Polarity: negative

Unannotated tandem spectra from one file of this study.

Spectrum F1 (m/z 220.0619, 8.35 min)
# Mass	abundance [%]
59.009	33
60.017	33
61.990	100
71.045	33
88.037	33
90.048	33
112.043	29
146.080	33
148.088	67
205.127	33

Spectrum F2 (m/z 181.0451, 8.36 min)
# Mass	abundance [%]
41.995	6
59.011	100

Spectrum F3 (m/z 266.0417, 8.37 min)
# Mass	abundance [%]
59.010	32
61.983	66
61.988	100
83.025	14
166.024	14
198.064	14
206.166	32

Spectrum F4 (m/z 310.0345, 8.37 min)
# Mass	abundance [%]
222.051	100

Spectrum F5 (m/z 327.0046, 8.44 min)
# Mass	abundance [%]
44.999	9
59.013	100
61.984	98
105.983	10
105.989	10
164.963	10
188.933	20
255.064	10
255.073	10
283.989	20

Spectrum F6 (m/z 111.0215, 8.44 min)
# Mass	abundance [%]
41.001	27
45.991	27
64.015	13
65.996	100
74.964	11

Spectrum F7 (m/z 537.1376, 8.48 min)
# Mass	abundance [%]
139.025	23
182.029	100

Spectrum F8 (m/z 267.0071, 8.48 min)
# Mass	abundance [%]
41.998	13
59.011	8
61.985	10
61.991	6
69.007	25
96.017	100
135.034	6
139.024	79
182.027	10

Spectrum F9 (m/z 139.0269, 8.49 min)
# Mass	abundance [%]
41.998	100
55.022	43
79.955	43
96.956	100

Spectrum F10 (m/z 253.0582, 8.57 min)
# Mass	abundance [%]
57.032	11
61.983	22
61.993	11
78.954	100
94.975	9
96.964	33
121.027	9
163.044	9
171.005	96
192.956	9

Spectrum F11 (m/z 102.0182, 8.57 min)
# Mass	abundance [%]
61.986	100

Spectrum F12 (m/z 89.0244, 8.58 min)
# Mass	abundance [%]
41.003	100
43.146	8

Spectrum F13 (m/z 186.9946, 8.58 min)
# Mass	abundance [%]
59.011	67
61.989	100
71.013	33
89.021	29
97.062	33
115.010	33

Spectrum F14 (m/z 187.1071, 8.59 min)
# Mass	abundance [%]
59.017	20
61.985	100
85.027	8
102.015	20
115.014	10
130.076	10

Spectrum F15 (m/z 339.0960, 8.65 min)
# Mass	abundance [%]
44.996	4
59.012	100
61.985	4
71.013	4
85.028	9
87.005	4
89.020	17
113.022	45
119.033	6
174.989	8

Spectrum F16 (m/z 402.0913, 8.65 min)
# Mass	abundance [%]
61.986	100

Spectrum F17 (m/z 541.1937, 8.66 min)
# Mass	abundance [%]
183.074	7
201.086	100

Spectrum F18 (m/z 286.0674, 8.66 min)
# Mass	abundance [%]
58.026	11
61.989	61
66.030	11
112.071	12
127.048	100
139.083	49
145.061	72
183.068	12
183.076	89
201.076	12

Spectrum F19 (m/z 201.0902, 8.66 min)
# Mass	abundance [%]
41.998	21
59.012	65
72.044	100
109.038	5
127.050	35
139.085	11
145.060	5

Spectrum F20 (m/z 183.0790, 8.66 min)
# Mass	abundance [%]
56.992	21
61.984	100
67.021	24
68.989	24
68.993	75
79.018	24
109.011	50
109.017	100
121.065	21
152.997	24

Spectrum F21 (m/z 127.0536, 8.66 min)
# Mass	abundance [%]
44.995	33
44.999	100
59.012	67

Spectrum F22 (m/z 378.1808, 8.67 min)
# Mass	abundance [%]
61.986	56
85.067	11
89.020	14
154.049	14
154.061	100
223.097	14
233.134	11
315.143	11

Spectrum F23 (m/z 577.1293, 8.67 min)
# Mass	abundance [%]
61.985	100
532.124	5

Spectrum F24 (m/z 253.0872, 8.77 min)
# Mass	abundance [%]
59.012	27
61.988	100
174.938	15

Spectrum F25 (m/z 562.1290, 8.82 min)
# Mass	abundance [%]
61.986	100
123.997	5
124.002	10

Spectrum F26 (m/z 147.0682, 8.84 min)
# Mass	abundance [%]
61.987	100

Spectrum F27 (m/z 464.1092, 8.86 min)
# Mass	abundance [%]
79.955	5
124.005	100

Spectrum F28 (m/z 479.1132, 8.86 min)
# Mass	abundance [%]
79.954	5
124.004	100

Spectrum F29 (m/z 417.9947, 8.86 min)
# Mass	abundance [%]
61.985	8
124.002	100
271.000	10

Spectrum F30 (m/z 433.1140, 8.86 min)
# Mass	abundance [%]
124.007	100

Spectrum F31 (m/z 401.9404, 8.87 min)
# Mass	abundance [%]
61.985	100
124.005	17

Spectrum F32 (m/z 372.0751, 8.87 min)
# Mass	abundance [%]
59.012	8
61.984	100
113.021	7
124.002	51
206.011	7
312.296	8

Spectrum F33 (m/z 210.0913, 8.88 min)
# Mass	abundance [%]
128.039	100

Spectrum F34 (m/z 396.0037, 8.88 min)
# Mass	abundance [%]
124.002	100

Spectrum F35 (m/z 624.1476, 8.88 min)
# Mass	abundance [%]
124.002	100
249.019	39

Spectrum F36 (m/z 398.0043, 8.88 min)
# Mass	abundance [%]
61.981	6
61.987	12
107.033	5
124.007	100
126.004	30

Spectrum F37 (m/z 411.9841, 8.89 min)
# Mass	abundance [%]
124.004	100

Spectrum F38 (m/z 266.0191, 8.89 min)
# Mass	abundance [%]
79.954	8
124.004	100

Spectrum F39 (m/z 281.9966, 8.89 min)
# Mass	abundance [%]
79.954	9
124.004	100
125.004	4

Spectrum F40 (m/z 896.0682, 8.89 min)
# Mass	abundance [%]
271.002	6
396.012	7
521.027	100
646.046	38

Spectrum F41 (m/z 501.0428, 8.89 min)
# Mass	abundance [%]
124.005	100
126.004	17
249.019	16
251.013	28

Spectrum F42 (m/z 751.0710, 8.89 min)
# Mass	abundance [%]
231.996	5
249.023	71
251.016	33
284.973	5
374.032	100
376.026	38
499.038	24
501.021	18
501.046	53
501.065	18

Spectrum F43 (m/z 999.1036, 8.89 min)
# Mass	abundance [%]
124.005	7
249.015	7
499.045	35
624.062	100
749.086	58
874.089	6

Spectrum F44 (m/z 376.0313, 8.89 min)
# Mass	abundance [%]
59.018	67
116.937	29
122.974	33
124.009	100

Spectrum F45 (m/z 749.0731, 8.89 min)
# Mass	abundance [%]
124.004	15
249.024	100
374.033	86
499.052	85

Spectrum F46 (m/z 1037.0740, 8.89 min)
# Mass	abundance [%]
411.975	8
661.997	47
662.037	28
787.028	100

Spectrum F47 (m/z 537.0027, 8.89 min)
# Mass	abundance [%]
124.004	100
277.195	5
286.973	57
339.238	5
411.967	91

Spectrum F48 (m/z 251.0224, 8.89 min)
# Mass	abundance [%]
79.954	23
81.951	17
124.005	100
125.999	88

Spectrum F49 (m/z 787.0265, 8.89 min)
# Mass	abundance [%]
271.006	7
286.975	28
411.975	100
488.151	6
536.997	46

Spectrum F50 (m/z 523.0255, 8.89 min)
# Mass	abundance [%]
88.929	10
124.007	82
126.009	34
223.026	11
223.045	11
271.007	100
273.001	56
361.905	10

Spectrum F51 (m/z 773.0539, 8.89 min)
# Mass	abundance [%]
182.987	13
271.009	100
273.009	47
396.019	62
398.012	78
398.045	15
521.031	47
523.025	78
648.067	13

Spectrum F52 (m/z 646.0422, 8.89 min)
# Mass	abundance [%]
271.002	100
395.995	5

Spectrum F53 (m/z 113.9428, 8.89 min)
# Mass	abundance [%]
40.016	43
79.952	49
81.952	100

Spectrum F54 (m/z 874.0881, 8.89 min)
# Mass	abundance [%]
124.005	4
249.017	18
374.029	8
499.048	100
624.062	33

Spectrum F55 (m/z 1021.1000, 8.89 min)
# Mass	abundance [%]
124.005	8
521.024	43
646.042	95
771.052	100
896.081	16

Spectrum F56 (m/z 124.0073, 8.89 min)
# Mass	abundance [%]
79.956	100

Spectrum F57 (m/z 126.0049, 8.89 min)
# Mass	abundance [%]
81.952	100

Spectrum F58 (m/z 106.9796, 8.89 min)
# Mass	abundance [%]
79.959	100

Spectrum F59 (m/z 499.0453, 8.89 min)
# Mass	abundance [%]
124.005	100
249.020	29

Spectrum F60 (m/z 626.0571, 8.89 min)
# Mass	abundance [%]
124.004	34
126.000	9
249.021	100
250.021	7
251.018	86
